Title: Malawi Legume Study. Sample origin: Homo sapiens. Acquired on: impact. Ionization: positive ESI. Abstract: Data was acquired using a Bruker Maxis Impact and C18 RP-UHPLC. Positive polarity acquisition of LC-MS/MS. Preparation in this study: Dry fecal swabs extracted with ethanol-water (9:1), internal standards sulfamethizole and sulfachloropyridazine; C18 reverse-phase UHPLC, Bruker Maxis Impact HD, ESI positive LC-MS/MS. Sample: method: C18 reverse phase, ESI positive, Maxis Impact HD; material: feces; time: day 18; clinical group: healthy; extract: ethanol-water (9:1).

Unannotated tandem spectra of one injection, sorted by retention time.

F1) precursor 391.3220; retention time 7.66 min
large (above 25% of base peak) | 391.323
medium (5-25%) | 389.245,389.305
small (below 5%) | 90.978,167.057,183.144,249.197,252.140,266.077,291.185,291.976,305.252,326.282,331.161,334.217,358.158,374.122,377.309,388.944,389.162,389.192

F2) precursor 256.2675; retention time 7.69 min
large (above 25% of base peak) | 256.265
medium (5-25%) | 88.041,173.135,219.209
small (below 5%) | 83.085,85.100,97.102,111.116,158.983,168.978,172.090,195.913,205.156,238.976,239.157,240.078

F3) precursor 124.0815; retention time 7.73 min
large (above 25% of base peak) | 83.061,84.044,107.059,116.973

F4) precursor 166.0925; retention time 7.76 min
large (above 25% of base peak) | 124.089
medium (5-25%) | 84.042,107.064,115.968,123.091,125.054,125.086,125.107,126.075,148.088
small (below 5%) | 149.072

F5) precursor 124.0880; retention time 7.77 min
large (above 25% of base peak) | 124.088
small (below 5%) | 83.063,84.054,101.950

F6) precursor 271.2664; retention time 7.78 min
large (above 25% of base peak) | 126.097,148.087,152.012,155.073,172.074,184.888,215.196,228.148,230.141,231.138,235.216,255.215

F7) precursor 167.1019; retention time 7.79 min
large (above 25% of base peak) | 124.088
medium (5-25%) | 85.041,125.083,126.068
small (below 5%) | 165.179

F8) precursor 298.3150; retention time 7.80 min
large (above 25% of base peak) | 298.313
medium (5-25%) | 152.151,162.915,169.132,171.948,212.117,238.255,247.156,256.266,257.259,263.138,275.267,296.172
small (below 5%) | 86.030,184.886,253.253,257.046,281.246,282.286

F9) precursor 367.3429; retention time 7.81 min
large (above 25% of base peak) | 365.138
medium (5-25%) | 145.101,169.034
small (below 5%) | 95.087,184.078,209.091,221.236,253.074,323.160,365.078

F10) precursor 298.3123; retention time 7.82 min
large (above 25% of base peak) | 298.315
medium (5-25%) | 87.043,111.117,123.083,130.087,156.068,169.122,184.894,214.225,239.192,256.271,258.251,281.163
small (below 5%) | 79.045,83.086,95.088,162.983,172.074,224.866,238.968,241.974,296.232,296.301

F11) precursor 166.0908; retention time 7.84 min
large (above 25% of base peak) | 124.088
medium (5-25%) | 84.046,125.071,125.091,148.097
small (below 5%) | 82.066,83.062,109.077,149.090

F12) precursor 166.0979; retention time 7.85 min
large (above 25% of base peak) | 124.088,166.100
medium (5-25%) | 125.091,148.089
small (below 5%) | 83.064,84.056,107.012,125.077

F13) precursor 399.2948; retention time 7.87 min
large (above 25% of base peak) | 81.070,101.068,115.956,137.059,138.960,181.039,184.069,217.058,242.077,270.141,288.139,327.183,337.165,351.183,378.007,380.304,383.414,397.004,397.149,397.326

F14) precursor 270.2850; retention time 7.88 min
large (above 25% of base peak) | 270.282
medium (5-25%) | 213.069,230.095,230.137,231.143,252.206
small (below 5%) | 241.968

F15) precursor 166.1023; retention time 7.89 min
large (above 25% of base peak) | 124.088,166.099
medium (5-25%) | 125.072,126.075
small (below 5%) | 81.041,123.087,148.089,149.074,150.072

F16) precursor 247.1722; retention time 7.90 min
large (above 25% of base peak) | 124.088
medium (5-25%) | 83.064,93.013,139.991,148.081,160.063,191.112,206.148,219.984
small (below 5%) | 107.965,135.969,189.116

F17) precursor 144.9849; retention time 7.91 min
large (above 25% of base peak) | 121.967,144.987
medium (5-25%) | 99.096,104.047,123.962,131.963
small (below 5%) | 103.958,121.837,122.972

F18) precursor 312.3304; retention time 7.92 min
large (above 25% of base peak) | 312.330
medium (5-25%) | 88.076,149.064,270.281
small (below 5%) | 85.105,101.060,112.077,150.066,152.001,158.968,169.035,185.893,191.105,207.943,231.126,255.166,255.238,271.259,272.155,293.143,295.239,308.894

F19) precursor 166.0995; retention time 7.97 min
large (above 25% of base peak) | 124.088,166.100
medium (5-25%) | 83.063,125.091
small (below 5%) | 81.041,123.089,149.096

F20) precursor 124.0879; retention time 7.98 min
large (above 25% of base peak) | 124.088
small (below 5%) | 83.060

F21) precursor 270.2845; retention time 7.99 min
large (above 25% of base peak) | 270.283
medium (5-25%) | 85.101,148.089,230.139
small (below 5%) | 145.078,149.077,157.075,168.041,214.105,238.101,243.934,267.169,268.165,268.193

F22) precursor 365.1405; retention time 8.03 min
large (above 25% of base peak) | 365.140
small (below 5%) | 90.976,126.055,152.140,155.110,156.194,163.128,181.079,184.891,193.122,197.063,226.951,230.055,243.104,263.202,279.163,285.130,295.198,301.229,303.188,307.064,320.864,336.335,346.341,363.065,363.172,363.266

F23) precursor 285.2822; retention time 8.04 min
large (above 25% of base peak) | 285.283
medium (5-25%) | 85.103,89.064,93.072,97.064,101.060,104.079,117.065,118.089,123.042,125.130,128.120,139.109,148.089,151.077,161.134,163.154,167.145,189.119,209.191,212.877,216.926,229.081,242.078,242.127,262.984,267.141,275.259

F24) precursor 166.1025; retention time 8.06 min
large (above 25% of base peak) | 124.088,166.099
medium (5-25%) | 125.068,125.090,148.089

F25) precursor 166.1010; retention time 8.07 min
large (above 25% of base peak) | 124.089,166.100
medium (5-25%) | 98.062,125.071,148.089,149.091
small (below 5%) | 108.061,151.005

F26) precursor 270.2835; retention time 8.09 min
large (above 25% of base peak) | 270.283
medium (5-25%) | 81.071,84.082,97.071,126.031,223.099,230.146,252.234
small (below 5%) | 136.108,138.114,145.068,149.095,189.115,225.220,242.137

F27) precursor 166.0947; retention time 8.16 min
large (above 25% of base peak) | 124.089
medium (5-25%) | 84.040,84.066,96.089,107.061,125.086,148.087
small (below 5%) | 129.014

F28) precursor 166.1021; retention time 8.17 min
large (above 25% of base peak) | 124.089,166.100
medium (5-25%) | 125.071,125.083,148.088
small (below 5%) | 81.044

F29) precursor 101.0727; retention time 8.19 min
large (above 25% of base peak) | 101.071
medium (5-25%) | 82.065,83.085

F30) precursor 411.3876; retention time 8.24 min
large (above 25% of base peak) | 109.102,127.114
medium (5-25%) | 105.045,110.105,153.090,156.098,164.929,207.068,232.061,255.121,287.108,290.088,315.148,317.086,329.008,349.192,408.364,409.136,409.180,409.240,409.469
small (below 5%) | 304.804,365.041

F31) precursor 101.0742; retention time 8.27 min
large (above 25% of base peak) | 101.072
medium (5-25%) | 83.088
small (below 5%) | 85.031,98.007

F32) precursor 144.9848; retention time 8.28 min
large (above 25% of base peak) | 121.968,144.984
medium (5-25%) | 85.039,122.966,123.963,131.964
small (below 5%) | 104.033

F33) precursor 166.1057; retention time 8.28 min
large (above 25% of base peak) | 124.087
medium (5-25%) | 123.081,125.077,125.089,139.089,142.968,148.071
small (below 5%) | 81.043,86.988

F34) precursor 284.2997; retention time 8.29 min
large (above 25% of base peak) | 284.300
medium (5-25%) | 80.949,89.064,90.981,97.105,148.048,167.117,171.139,174.111,216.928,238.874,239.990,256.214,257.887,275.015,280.924
small (below 5%) | 266.291

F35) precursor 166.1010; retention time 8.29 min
large (above 25% of base peak) | 124.088,166.099
medium (5-25%) | 125.088,148.088
small (below 5%) | 84.045,148.050

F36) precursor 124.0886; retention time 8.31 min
large (above 25% of base peak) | 124.089
small (below 5%) | 83.061

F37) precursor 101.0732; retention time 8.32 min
large (above 25% of base peak) | 101.072
medium (5-25%) | 83.088,97.012

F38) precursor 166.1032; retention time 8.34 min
large (above 25% of base peak) | 124.089,166.100
medium (5-25%) | 107.065
small (below 5%) | 84.062,125.089

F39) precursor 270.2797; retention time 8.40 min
large (above 25% of base peak) | 135.003,160.967,172.086,175.137,185.077,198.095,203.072,212.119,228.990,230.140
medium (5-25%) | 136.982,148.090,167.089,189.106,190.107,234.097,251.207

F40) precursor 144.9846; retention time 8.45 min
large (above 25% of base peak) | 121.968,144.985
medium (5-25%) | 85.040,104.046,131.963

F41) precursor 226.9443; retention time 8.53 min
large (above 25% of base peak) | 90.976,158.963
medium (5-25%) | 95.860,116.971,121.105,126.061,152.082,168.037,169.029,171.083,184.983,194.070
small (below 5%) | 143.960,158.067

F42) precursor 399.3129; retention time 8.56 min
large (above 25% of base peak) | 399.309
medium (5-25%) | 102.054,149.070,156.143,158.966,162.999,184.874,185.888,202.107,202.904,204.915,205.888,214.002,233.037,243.177,265.066,273.210,281.977,323.299,335.331,337.102,338.889,351.146,352.808,363.197,397.103,397.197,397.292

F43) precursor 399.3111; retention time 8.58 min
large (above 25% of base peak) | 399.308
medium (5-25%) | 83.051,184.897,197.984,237.101,265.043,284.819,305.135,330.940,397.299,397.442
small (below 5%) | 115.968,123.040,163.075,197.070,282.043

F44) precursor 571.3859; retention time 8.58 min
large (above 25% of base peak) | 81.030,109.104,112.107,138.064,153.093,158.966,186.122,197.085,205.067,210.029,233.912,244.161,255.164,265.104,337.102,370.782,412.707,424.969,468.856,471.128,476.930,482.764,505.226,550.031,550.385,569.290,569.554,571.394

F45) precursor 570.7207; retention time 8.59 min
large (above 25% of base peak) | 570.721
medium (5-25%) | 81.033,175.004,175.127,184.887,215.151,244.161,248.151,250.167,255.066,266.120,267.177,271.157,291.215,322.195,336.926,337.110,351.220,365.132,371.233,375.146,389.261,389.887,401.317,429.777,482.758,487.307,551.923

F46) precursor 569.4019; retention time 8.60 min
large (above 25% of base peak) | 90.973,117.092,120.966,152.013,157.102,157.154,159.094,195.010,195.971,226.958,233.171,247.830,273.186,282.194,301.299,331.226,335.877,352.769,371.978,390.247,427.317,434.860,440.174,486.477,545.369,553.306,567.316,569.406

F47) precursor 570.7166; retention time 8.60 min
large (above 25% of base peak) | 570.722
medium (5-25%) | 81.032,215.150,244.170,302.210,337.099,352.805
small (below 5%) | 87.046,156.095,169.036,182.895,186.124,187.134,198.085,229.141,247.157,251.034,330.154,332.226,341.198,362.904,383.258,389.267,458.031,526.166,534.526,554.288,563.383

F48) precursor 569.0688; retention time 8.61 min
large (above 25% of base peak) | 81.030,87.974,90.981,117.090,135.101,143.965,157.126,175.134,184.889,218.946,226.951,244.168,267.182,284.294,338.104,371.244,446.181,446.710,451.008,458.753,531.634,534.516,535.437,554.841,564.066,566.427,566.571,569.075

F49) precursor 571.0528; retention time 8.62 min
large (above 25% of base peak) | 571.056
medium (5-25%) | 81.030,117.092,186.122,244.165,252.272,337.102
small (below 5%) | 88.047,90.977,115.076,148.002,175.130,226.955,233.179,255.126,302.705,344.227,368.149,401.839,428.313,503.323,546.766,552.543,568.418,569.342

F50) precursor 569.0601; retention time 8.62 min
large (above 25% of base peak) | 76.075,90.976,99.081,115.113,170.030,175.150,186.100,186.126,226.952,231.155,233.911,267.178,279.957,282.282,309.316,324.157,331.213,362.923,373.218,427.263,427.311,427.961,487.319,526.361,535.525,547.395,567.267,567.368

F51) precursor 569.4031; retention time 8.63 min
large (above 25% of base peak) | 81.031,117.092,175.118,186.126,226.948,233.170,233.917,247.830,250.121,273.186,282.277,284.840,286.050,302.202,310.320,311.208,311.312,330.938,334.137,351.232,439.284,552.539,553.540,559.678,566.561,567.373,567.824,569.403
